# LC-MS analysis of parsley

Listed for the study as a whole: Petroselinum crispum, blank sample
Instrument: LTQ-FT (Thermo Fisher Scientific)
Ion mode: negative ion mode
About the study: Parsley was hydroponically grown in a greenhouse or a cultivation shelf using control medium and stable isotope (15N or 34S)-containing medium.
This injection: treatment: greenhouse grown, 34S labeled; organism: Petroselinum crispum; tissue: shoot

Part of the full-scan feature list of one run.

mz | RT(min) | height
905.346 | 55.72 | 2.0e4
839.205 | 55.72 | 2.0e4
531.282 | 55.76 | 4.4e4
1089.422 | 55.80 | 7.1e4
1147.463 | 55.80 | 2.8e4
1211.291 | 55.80 | 2.2e4
1303.376 | 55.80 | 2.2e4
615.189 | 55.80 | 1.8e4
1231.354 | 55.84 | 8.8e4
349.093 | 55.84 | 5.0e4
163.040 | 55.84 | 2.2e4
469.151 | 55.88 | 8.4e4
615.158 | 55.88 | 4.9e4
571.183 | 55.88 | 2.2e4
951.222 | 55.88 | 2.0e4
1173.814 | 55.88 | 1.8e4
163.040 | 55.88 | 1.8e4
526.205 | 55.88 | 1.8e4
1144.290 | 55.92 | 3.4e4
836.200 | 55.92 | 2.9e4
1423.364 | 55.92 | 2.7e4
1169.189 | 55.92 | 2.2e4
349.093 | 55.95 | 4.8e4
557.118 | 55.95 | 3.9e4
1115.772 | 55.95 | 3.8e4
1207.280 | 55.95 | 3.1e4
581.585 | 55.95 | 2.2e4
526.197 | 55.95 | 2.1e4
557.113 | 55.95 | 2.0e4
650.005 | 55.95 | 2.0e4
739.210 | 55.95 | 1.7e4
1394.342 | 55.95 | 1.7e4
657.056 | 55.99 | 2.5e4
1116.226 | 55.99 | 2.0e4
111.428 | 55.99 | 1.9e4
1139.328 | 55.99 | 1.8e4
953.275 | 56.02 | 2.5e4
579.113 | 56.02 | 1.7e4
581.575 | 56.06 | 1.8e4
679.356 | 56.10 | 1.7e4
957.305 | 56.14 | 2.4e4
943.268 | 56.22 | 4.9e4
919.304 | 56.22 | 4.6e4
819.236 | 56.22 | 4.1e4
829.220 | 56.38 | 4.3e4
551.131 | 56.38 | 2.0e4
1103.269 | 56.43 | 2.6e4
747.252 | 56.47 | 2.8e4
123.037 | 56.47 | 2.3e4
637.155 | 56.51 | 3.1e4
653.128 | 56.51 | 2.3e4
669.092 | 56.51 | 1.7e4
713.151 | 56.55 | 2.3e4
715.098 | 56.55 | 2.3e4
1015.348 | 56.55 | 2.0e4
1285.271 | 56.59 | 5.0e4
1253.335 | 56.59 | 2.9e4
1269.307 | 56.59 | 2.5e4
1265.320 | 56.59 | 2.3e4
1105.024 | 56.59 | 2.0e4
123.238 | 56.59 | 2.0e4
427.141 | 56.63 | 5.7e4
615.137 | 56.63 | 5.4e4
616.148 | 56.63 | 3.6e4
451.126 | 56.63 | 3.5e4
615.203 | 56.63 | 3.2e4
615.207 | 56.63 | 3.2e4
615.127 | 56.63 | 3.0e4
425.146 | 56.63 | 2.6e4
615.212 | 56.63 | 2.6e4
246.280 | 56.63 | 2.3e4
553.173 | 56.63 | 2.2e4
615.118 | 56.63 | 2.0e4
615.217 | 56.63 | 2.0e4
615.222 | 56.63 | 1.8e4
615.227 | 56.63 | 1.8e4
615.109 | 56.63 | 1.7e4
1292.470 | 56.67 | 6.7e4
123.037 | 56.67 | 6.5e4
675.194 | 56.67 | 5.8e4
647.199 | 56.67 | 5.3e4
526.185 | 56.67 | 4.5e4
613.879 | 56.67 | 4.0e4
923.264 | 56.67 | 3.0e4
526.178 | 56.67 | 2.7e4
552.493 | 56.67 | 2.7e4
581.563 | 56.67 | 2.4e4
920.805 | 56.67 | 2.1e4
693.205 | 56.67 | 2.0e4
480.425 | 56.67 | 2.0e4
1283.357 | 56.67 | 1.8e4
676.292 | 56.70 | 8.5e4
581.579 | 56.70 | 6.2e4
1263.376 | 56.70 | 5.9e4
526.193 | 56.70 | 5.7e4
649.997 | 56.70 | 5.4e4
1231.410 | 56.70 | 4.6e4
480.438 | 56.70 | 4.4e4
613.888 | 56.70 | 4.1e4
552.501 | 56.70 | 3.8e4
690.621 | 56.70 | 3.6e4
736.661 | 56.70 | 3.5e4
615.132 | 56.70 | 3.3e4
509.183 | 56.70 | 3.3e4
617.989 | 56.70 | 2.5e4
615.114 | 56.70 | 2.2e4
502.275 | 56.70 | 2.0e4
409.263 | 56.70 | 1.9e4
381.035 | 56.70 | 1.9e4
615.193 | 56.74 | 5.1e4
1467.423 | 56.74 | 4.5e4
469.136 | 56.74 | 4.4e4
571.183 | 56.74 | 4.2e4
1104.988 | 56.74 | 3.2e4
442.008 | 56.74 | 2.8e4
850.000 | 56.74 | 2.7e4
1004.542 | 56.74 | 2.2e4
615.123 | 56.74 | 2.1e4
409.268 | 56.74 | 2.1e4
612.379 | 56.74 | 2.1e4
789.288 | 56.74 | 2.1e4
471.121 | 56.74 | 1.7e4
581.588 | 56.77 | 6.3e4
526.201 | 56.77 | 5.6e4
650.009 | 56.77 | 5.2e4
613.898 | 56.77 | 4.6e4
736.678 | 56.77 | 4.0e4
480.444 | 56.77 | 3.7e4
307.083 | 56.77 | 2.4e4
428.144 | 56.77 | 2.0e4
1277.323 | 56.81 | 6.4e4
349.093 | 56.81 | 6.1e4
1438.404 | 56.81 | 3.1e4
1236.424 | 56.81 | 2.9e4
1017.365 | 56.81 | 2.9e4
943.269 | 56.84 | 9.8e4
1481.907 | 56.84 | 6.5e4
615.151 | 56.84 | 6.1e4
1452.383 | 56.84 | 5.2e4
1409.883 | 56.84 | 4.1e4
1205.339 | 56.84 | 2.1e4
1380.362 | 56.87 | 4.0e4
1173.814 | 56.87 | 2.8e4
163.040 | 56.90 | 6.0e4
581.598 | 56.93 | 6.8e4
650.019 | 56.93 | 6.3e4
526.209 | 56.93 | 6.2e4
480.453 | 56.93 | 4.8e4
690.643 | 56.93 | 4.4e4
514.135 | 56.93 | 4.4e4
1029.230 | 56.93 | 4.1e4
1144.288 | 56.93 | 3.8e4
1072.773 | 56.93 | 2.5e4
409.269 | 56.93 | 2.0e4
1113.229 | 56.93 | 1.9e4
442.010 | 56.93 | 1.9e4
1351.338 | 56.98 | 8.5e4
613.908 | 56.98 | 5.4e4
552.519 | 56.98 | 4.2e4
736.688 | 56.98 | 4.1e4
850.015 | 56.98 | 3.2e4
409.276 | 56.98 | 3.2e4
789.302 | 56.98 | 2.9e4
557.162 | 56.98 | 2.5e4
502.290 | 56.98 | 2.0e4
356.468 | 56.98 | 1.9e4
557.091 | 56.98 | 1.8e4
1115.471 | 56.98 | 1.7e4
557.144 | 57.02 | 9.7e4
581.607 | 57.02 | 6.2e4
223.061 | 57.02 | 6.1e4
526.217 | 57.02 | 5.4e4
837.203 | 57.02 | 3.0e4
557.098 | 57.02 | 2.7e4
442.024 | 57.02 | 2.2e4
1395.767 | 57.02 | 2.2e4
1115.104 | 57.02 | 2.2e4
557.170 | 57.02 | 2.1e4
1107.107 | 57.02 | 2.0e4
1116.199 | 57.06 | 7.0e4
836.200 | 57.06 | 6.3e4
111.428 | 57.06 | 4.2e4
516.148 | 57.06 | 2.4e4
350.097 | 57.06 | 2.4e4
1114.265 | 57.06 | 2.0e4
581.617 | 57.09 | 8.3e4
526.227 | 57.09 | 7.5e4
650.041 | 57.09 | 7.1e4
1115.152 | 57.09 | 5.6e4
163.040 | 57.09 | 5.5e4
1115.333 | 57.09 | 5.1e4
480.470 | 57.09 | 5.0e4
526.236 | 57.09 | 4.9e4
613.939 | 57.09 | 4.4e4
1106.121 | 57.09 | 4.1e4
736.728 | 57.09 | 4.0e4
552.537 | 57.09 | 4.0e4
442.031 | 57.09 | 3.8e4
409.287 | 57.09 | 3.6e4
850.044 | 57.09 | 3.6e4
1124.561 | 57.09 | 3.5e4
1115.119 | 57.09 | 2.9e4
513.152 | 57.09 | 2.8e4
1115.074 | 57.09 | 2.7e4
502.307 | 57.09 | 2.5e4
513.155 | 57.09 | 2.4e4
1125.582 | 57.09 | 2.3e4
920.878 | 57.09 | 2.2e4
1116.384 | 57.09 | 2.1e4
442.040 | 57.09 | 1.9e4
1115.029 | 57.09 | 1.9e4
557.071 | 57.09 | 1.8e4
557.083 | 57.09 | 1.7e4
650.032 | 57.12 | 8.3e4
613.927 | 57.12 | 6.6e4
690.660 | 57.12 | 5.9e4
736.710 | 57.12 | 5.5e4
552.531 | 57.12 | 5.3e4
1381.294 | 57.12 | 5.2e4
1004.589 | 57.12 | 3.7e4
223.262 | 57.12 | 3.2e4
381.058 | 57.12 | 3.0e4
1394.263 | 57.12 | 2.8e4
502.301 | 57.12 | 2.7e4
356.477 | 57.12 | 2.5e4
315.737 | 57.12 | 2.3e4
655.105 | 57.12 | 2.0e4
1115.059 | 57.12 | 1.9e4
425.028 | 57.12 | 1.8e4
581.628 | 57.16 | 5.7e4
650.053 | 57.16 | 4.8e4
480.477 | 57.16 | 4.3e4
552.548 | 57.16 | 3.2e4
557.154 | 57.16 | 2.9e4
1115.412 | 57.16 | 2.7e4
409.293 | 57.16 | 2.6e4
1115.089 | 57.16 | 2.4e4
557.166 | 57.16 | 2.2e4
559.440 | 57.16 | 2.0e4
557.174 | 57.16 | 1.9e4
502.317 | 57.16 | 1.8e4
163.040 | 57.19 | 6.2e4
526.217 | 57.19 | 4.5e4
1381.269 | 57.19 | 4.4e4
613.918 | 57.19 | 4.4e4
480.460 | 57.19 | 3.4e4
1105.030 | 57.19 | 2.8e4
561.142 | 57.19 | 2.0e4
471.123 | 57.23 | 1.8e4
613.906 | 57.27 | 4.2e4
442.016 | 57.27 | 2.2e4
502.290 | 57.27 | 1.9e4
1137.251 | 57.35 | 3.4e4
739.211 | 57.35 | 2.0e4
1169.187 | 57.38 | 4.7e4
1153.223 | 57.38 | 2.5e4
1187.401 | 57.38 | 2.4e4
1278.328 | 57.38 | 2.2e4
1139.227 | 57.38 | 2.2e4
719.184 | 57.38 | 2.1e4
655.108 | 57.38 | 1.9e4
1121.516 | 57.38 | 1.8e4
675.194 | 57.41 | 4.4e4
1207.280 | 57.41 | 2.4e4
581.599 | 57.41 | 2.1e4
657.056 | 57.41 | 2.0e4
579.113 | 57.44 | 2.1e4
1389.379 | 57.48 | 2.0e4
787.246 | 57.56 | 7.3e4
1189.269 | 57.69 | 5.8e4
933.320 | 57.69 | 4.3e4
979.326 | 57.69 | 4.0e4
572.136 | 57.72 | 1.0e5
587.141 | 57.72 | 4.2e4
799.246 | 57.77 | 2.2e4
605.152 | 57.81 | 3.4e4
571.146 | 57.86 | 2.1e4
731.183 | 57.99 | 2.9e4
855.236 | 58.03 | 5.6e4
789.262 | 58.17 | 1.9e4
599.251 | 58.25 | 5.5e4
963.330 | 58.25 | 1.7e4
817.256 | 58.43 | 5.1e4
895.303 | 58.51 | 3.8e4
427.140 | 58.60 | 1.7e4
943.266 | 58.64 | 1.0e5
935.449 | 58.64 | 5.4e4
933.454 | 58.64 | 2.4e4
1205.336 | 58.68 | 4.3e4
357.192 | 58.68 | 2.9e4
933.319 | 58.73 | 8.4e4
661.288 | 58.77 | 4.0e4
587.141 | 58.81 | 2.6e4
857.252 | 58.89 | 5.5e4
963.330 | 58.89 | 2.8e4
1009.335 | 58.89 | 2.0e4
903.309 | 58.93 | 2.9e4
949.314 | 59.06 | 2.2e4
735.215 | 59.06 | 1.8e4
676.271 | 59.11 | 3.9e4
669.386 | 59.11 | 3.6e4
673.308 | 59.11 | 2.9e4
674.276 | 59.11 | 1.8e4
1231.352 | 59.24 | 2.8e4
779.182 | 59.33 | 4.4e4
735.193 | 59.33 | 2.1e4
979.324 | 59.37 | 9.7e4
649.141 | 59.51 | 5.0e4
1087.309 | 59.51 | 2.3e4
857.252 | 59.55 | 3.0e4
755.386 | 59.55 | 1.9e4
763.209 | 59.68 | 2.4e4
943.267 | 59.73 | 3.1e4
1173.309 | 59.82 | 7.0e4
1017.440 | 59.82 | 2.4e4
937.315 | 59.86 | 2.8e4
799.246 | 59.86 | 2.6e4
667.167 | 60.08 | 1.9e4
925.481 | 60.13 | 4.1e4
737.360 | 60.17 | 6.8e4
691.354 | 60.17 | 2.1e4
765.225 | 60.17 | 2.0e4
857.252 | 60.26 | 2.4e4
931.325 | 60.26 | 1.8e4
643.277 | 60.72 | 8.7e4
799.246 | 60.86 | 2.0e4
933.319 | 60.95 | 2.1e4
651.135 | 61.23 | 4.8e4
933.339 | 61.56 | 6.1e4
793.437 | 61.80 | 7.6e4
809.381 | 61.94 | 3.9e4
933.339 | 62.22 | 1.7e4
557.260 | 62.32 | 4.7e4
1112.512 | 62.65 | 7.4e4
1110.516 | 62.65 | 3.5e4
269.046 | 63.37 | 4.7e4
1032.494 | 63.46 | 6.1e4
269.046 | 63.51 | 6.2e4
761.208 | 63.95 | 3.1e4
795.250 | 64.05 | 4.4e4
912.434 | 64.24 | 2.0e4
1002.484 | 64.38 | 8.3e4
703.166 | 64.42 | 7.3e4
1116.532 | 64.52 | 2.7e4
617.166 | 64.66 | 1.9e4
363.181 | 64.96 | 2.7e4
761.208 | 64.96 | 2.4e4
1141.492 | 65.26 | 1.9e4
885.421 | 65.31 | 2.7e4
703.166 | 65.36 | 6.1e4
1116.532 | 65.84 | 1.8e4
1027.496 | 65.99 | 3.9e4
1025.500 | 65.99 | 1.8e4
927.432 | 66.19 | 4.1e4
925.437 | 66.19 | 1.8e4
974.470 | 66.34 | 1.7e4
859.281 | 66.59 | 4.7e4
1016.480 | 66.59 | 4.5e4
1014.485 | 66.59 | 2.2e4
693.333 | 66.83 | 3.7e4
703.166 | 67.08 | 2.2e4
928.464 | 67.24 | 3.5e4
803.406 | 67.28 | 6.8e4
955.427 | 67.28 | 5.1e4
953.432 | 67.28 | 2.4e4
867.423 | 67.28 | 1.7e4
849.412 | 67.43 | 3.3e4
883.417 | 67.64 | 5.6e4
988.485 | 67.84 | 6.6e4
986.490 | 67.84 | 3.1e4
841.431 | 67.88 | 2.7e4
1062.522 | 68.51 | 2.6e4
695.349 | 69.31 | 6.4e4
649.344 | 69.31 | 1.8e4
1032.511 | 69.41 | 1.9e4
954.480 | 69.46 | 6.3e4
952.484 | 69.46 | 2.8e4
1062.522 | 69.46 | 2.7e4
613.323 | 70.01 | 6.8e4
550.240 | 70.42 | 4.1e4
548.244 | 70.42 | 2.0e4
1453.405 | 70.63 | 3.1e4
954.479 | 70.73 | 5.1e4
952.484 | 70.73 | 2.1e4
648.312 | 70.82 | 5.6e4
646.317 | 70.82 | 2.4e4
581.241 | 71.48 | 1.8e4
923.312 | 71.69 | 7.4e4
397.136 | 72.15 | 4.3e4
711.337 | 72.15 | 3.2e4
1397.738 | 72.15 | 2.8e4
738.356 | 72.15 | 2.0e4
956.496 | 72.84 | 1.8e4
249.186 | 73.34 | 3.3e4
1017.564 | 73.38 | 5.8e4
521.253 | 73.38 | 2.4e4
507.297 | 73.38 | 2.1e4
1310.829 | 73.38 | 1.8e4
251.069 | 73.42 | 1.9e4
675.359 | 73.51 | 9.4e4
